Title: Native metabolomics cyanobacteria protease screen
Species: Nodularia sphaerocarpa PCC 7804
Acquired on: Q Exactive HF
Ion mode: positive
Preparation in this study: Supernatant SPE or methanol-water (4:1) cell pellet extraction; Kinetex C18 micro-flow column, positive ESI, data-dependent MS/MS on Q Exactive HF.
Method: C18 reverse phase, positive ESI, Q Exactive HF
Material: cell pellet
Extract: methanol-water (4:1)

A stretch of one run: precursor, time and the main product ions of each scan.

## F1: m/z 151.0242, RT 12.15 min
ions = [(81.070, 1000), (151.024, 923), (128.020, 769), (95.086, 693), (100.025, 672), (123.080, 471), (109.065, 435), (105.070, 383), (134.955, 282), (133.101, 277)]

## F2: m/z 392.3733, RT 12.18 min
ions = [(74.097, 1000), (57.071, 115), (303.319, 54), (95.868, 29), (54.015, 29)]

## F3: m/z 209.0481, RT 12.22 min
ions = [(209.048, 1000), (203.939, 554), (191.179, 483), (107.086, 478), (69.070, 442), (81.070, 346), (121.102, 306), (55.055, 305)]

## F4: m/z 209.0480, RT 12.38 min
ions = [(209.048, 1000), (83.086, 500), (207.034, 361), (97.102, 360), (203.939, 325), (194.109, 319), (188.967, 285)]

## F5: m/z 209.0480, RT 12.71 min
ions = [(209.048, 1000), (93.070, 480), (107.086, 380), (109.102, 336), (59.088, 314), (199.867, 313), (80.869, 282)]

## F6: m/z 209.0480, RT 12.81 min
ions = [(209.047, 1000), (135.116, 392)]

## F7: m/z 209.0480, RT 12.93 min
ions = [(209.048, 1000), (110.945, 520), (194.144, 494), (67.055, 466), (89.897, 444), (68.967, 411)]

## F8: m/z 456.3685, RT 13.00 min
ions = [(171.014, 1000), (197.066, 319), (155.019, 296), (153.004, 224)]

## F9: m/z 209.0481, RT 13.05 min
ions = [(209.047, 1000), (93.011, 478), (168.041, 435)]

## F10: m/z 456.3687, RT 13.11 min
ions = [(171.014, 1000), (197.066, 328), (155.019, 251), (153.004, 216), (303.331, 150), (282.316, 69), (333.061, 68), (174.198, 58)]

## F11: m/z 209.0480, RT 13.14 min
ions = [(209.049, 1000), (149.736, 721), (102.291, 687), (85.725, 597)]

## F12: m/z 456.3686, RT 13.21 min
ions = [(171.014, 1000), (197.065, 354), (155.019, 216), (153.003, 175), (303.340, 129), (303.305, 84), (436.431, 65), (98.028, 63), (403.828, 62), (81.051, 61), (200.776, 57), (291.263, 56)]

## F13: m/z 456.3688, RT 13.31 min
ions = [(171.014, 1000), (197.066, 437), (153.003, 190), (155.019, 171), (181.072, 75), (389.081, 60)]

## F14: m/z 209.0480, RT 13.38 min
ions = [(209.012, 1000), (209.047, 835), (209.155, 667), (208.219, 361)]

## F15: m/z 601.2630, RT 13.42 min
ions = [(601.262, 1000), (270.986, 104), (198.964, 48), (146.858, 46), (69.979, 43), (71.080, 39), (104.928, 39), (115.093, 37), (69.097, 34)]

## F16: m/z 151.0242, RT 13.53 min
ions = [(95.086, 1000), (128.020, 997), (109.065, 676), (105.003, 663), (81.070, 573), (151.024, 569), (107.086, 540), (109.101, 525)]

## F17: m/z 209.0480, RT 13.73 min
ions = [(209.048, 1000), (57.384, 351), (133.805, 322), (137.688, 312)]

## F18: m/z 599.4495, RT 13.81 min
ions = [(599.450, 1000), (216.927, 228), (303.331, 132), (216.901, 109), (423.867, 57), (101.867, 55), (410.327, 53), (225.912, 49), (161.822, 49), (236.901, 49)]

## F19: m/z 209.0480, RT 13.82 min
ions = [(209.047, 1000), (203.939, 832), (123.879, 526), (61.961, 505), (101.970, 497)]

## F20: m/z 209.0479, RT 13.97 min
ions = [(209.047, 1000), (203.937, 943), (91.057, 624), (79.904, 607), (199.031, 552)]

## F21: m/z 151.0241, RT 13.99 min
ions = [(128.019, 1000), (151.024, 729), (123.117, 558), (67.055, 506), (109.065, 503), (109.101, 498), (93.070, 431), (93.055, 420), (95.086, 359)]

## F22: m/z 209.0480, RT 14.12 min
ions = [(209.048, 1000), (140.874, 713), (184.182, 634), (177.127, 608)]

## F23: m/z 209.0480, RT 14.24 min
ions = [(209.047, 1000), (203.938, 482), (52.034, 450), (163.150, 440), (76.932, 425)]

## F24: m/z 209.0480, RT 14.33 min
ions = [(209.048, 1000), (172.546, 505), (73.590, 498), (142.506, 485), (63.868, 461), (184.320, 443), (57.790, 439)]

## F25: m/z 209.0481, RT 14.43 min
ions = [(209.048, 1000), (114.141, 343)]

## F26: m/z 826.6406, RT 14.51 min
ions = [(74.097, 1000), (216.763, 340), (303.332, 116), (98.082, 58), (463.303, 52), (354.809, 51)]

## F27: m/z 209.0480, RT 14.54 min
ions = [(209.046, 1000), (70.062, 635)]

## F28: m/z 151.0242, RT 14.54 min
ions = [(151.025, 1000), (128.019, 882), (95.086, 827), (81.070, 689), (67.055, 460), (82.015, 456), (109.066, 449), (109.102, 375), (105.070, 369), (100.025, 350), (123.116, 308), (104.117, 297), (77.008, 264)]

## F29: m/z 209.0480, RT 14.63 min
ions = [(209.048, 1000), (181.134, 363), (58.887, 332)]

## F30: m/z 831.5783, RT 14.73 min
ions = [(553.280, 1000), (74.097, 648), (831.580, 419), (552.270, 329), (218.043, 224), (465.230, 208), (479.245, 154), (521.256, 100), (73.047, 69), (421.240, 62), (773.513, 61), (239.092, 60), (562.224, 56), (362.283, 53), (414.156, 48), (98.113, 42)]

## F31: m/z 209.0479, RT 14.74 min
ions = [(209.048, 1000), (70.882, 371)]

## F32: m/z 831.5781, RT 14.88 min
ions = [(553.281, 1000), (74.097, 903), (831.575, 376), (552.274, 274), (479.239, 131), (465.228, 94), (521.249, 83), (75.100, 73), (91.057, 53), (309.232, 53), (524.245, 50), (537.238, 46), (172.184, 45), (187.937, 44), (96.895, 43)]

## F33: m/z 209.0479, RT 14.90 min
ions = [(209.048, 1000), (188.029, 367)]

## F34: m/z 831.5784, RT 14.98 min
ions = [(553.281, 1000), (74.097, 360), (831.581, 278), (552.274, 247), (465.228, 172), (479.243, 151), (521.254, 81), (553.189, 70), (537.248, 56), (91.058, 56), (213.866, 45), (174.837, 45), (203.061, 45), (88.929, 44), (503.249, 44), (121.107, 42), (182.215, 40)]

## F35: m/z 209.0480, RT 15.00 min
ions = [(209.048, 1000), (58.046, 523), (130.128, 495), (70.959, 493), (73.096, 431)]

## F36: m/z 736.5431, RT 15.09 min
ions = [(74.097, 1000), (57.071, 129), (495.268, 103), (303.325, 99), (439.204, 60), (551.330, 54), (153.162, 41), (327.073, 37), (228.193, 34), (97.091, 33)]

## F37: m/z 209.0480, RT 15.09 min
ions = [(209.048, 1000), (168.894, 294), (168.127, 265)]

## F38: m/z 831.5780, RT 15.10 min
ions = [(553.282, 1000), (831.579, 326), (552.275, 308), (74.097, 189), (216.805, 177), (465.226, 169), (773.511, 127), (216.831, 123), (479.243, 118), (521.251, 95), (303.327, 92), (421.240, 61), (524.236, 55), (91.058, 46), (172.168, 39), (67.021, 38)]

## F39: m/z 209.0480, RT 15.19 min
ions = [(209.048, 1000), (110.051, 337)]

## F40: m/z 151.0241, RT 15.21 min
ions = [(128.020, 1000), (151.024, 880), (95.086, 564), (81.070, 477), (133.100, 450), (109.065, 444), (100.025, 379), (90.893, 328), (68.064, 290)]

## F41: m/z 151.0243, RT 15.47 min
ions = [(151.025, 1000), (128.019, 962), (95.085, 443), (68.935, 437), (100.025, 423), (109.065, 391), (146.030, 330), (118.035, 325), (73.048, 275)]

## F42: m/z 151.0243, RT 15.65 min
ions = [(151.024, 1000), (128.019, 860), (146.030, 371)]

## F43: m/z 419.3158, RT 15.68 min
ions = [(149.024, 1000), (71.086, 990), (85.102, 577), (57.071, 570), (217.983, 247), (56.014, 72), (64.923, 65), (136.932, 61)]

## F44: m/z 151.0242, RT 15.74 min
ions = [(151.025, 1000), (128.019, 736), (109.065, 661), (95.086, 381), (64.021, 348), (70.927, 321), (60.068, 321)]

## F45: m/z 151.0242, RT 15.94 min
ions = [(151.025, 1000), (117.966, 508), (95.086, 442), (140.983, 355), (81.070, 349), (116.967, 330), (100.025, 293), (109.065, 254), (67.055, 253), (86.994, 232), (91.936, 216), (113.964, 215), (81.945, 214)]

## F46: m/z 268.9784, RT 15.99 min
ions = [(268.977, 1000), (91.058, 43), (254.961, 30), (60.017, 23)]

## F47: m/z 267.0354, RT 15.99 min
ions = [(91.058, 1000), (73.047, 899), (229.001, 293), (252.984, 289), (265.019, 227), (267.032, 201), (227.022, 102), (169.106, 92), (254.113, 91), (215.945, 84), (198.197, 79), (135.931, 77)]

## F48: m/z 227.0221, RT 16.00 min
ions = [(86.097, 1000), (210.990, 725), (55.080, 497)]

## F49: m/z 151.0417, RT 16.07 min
ions = [(151.041, 1000), (131.953, 974), (95.086, 790), (109.065, 760), (81.070, 663), (109.101, 582), (105.071, 418), (123.080, 393), (133.101, 388), (68.029, 331), (73.047, 323), (63.943, 293), (85.108, 278), (84.870, 269)]

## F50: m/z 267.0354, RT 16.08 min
ions = [(91.058, 1000), (73.047, 974), (229.002, 390), (252.983, 252), (267.035, 212), (265.019, 194), (227.022, 120), (251.005, 79), (240.946, 77), (247.012, 66), (220.275, 59), (225.043, 54), (211.027, 51), (248.992, 43), (250.968, 38), (61.012, 34), (75.027, 33), (114.074, 31), (262.135, 22), (253.997, 22), (131.073, 20)]

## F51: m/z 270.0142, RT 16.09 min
ions = [(224.266, 1000), (69.023, 608), (92.924, 519), (51.900, 499)]
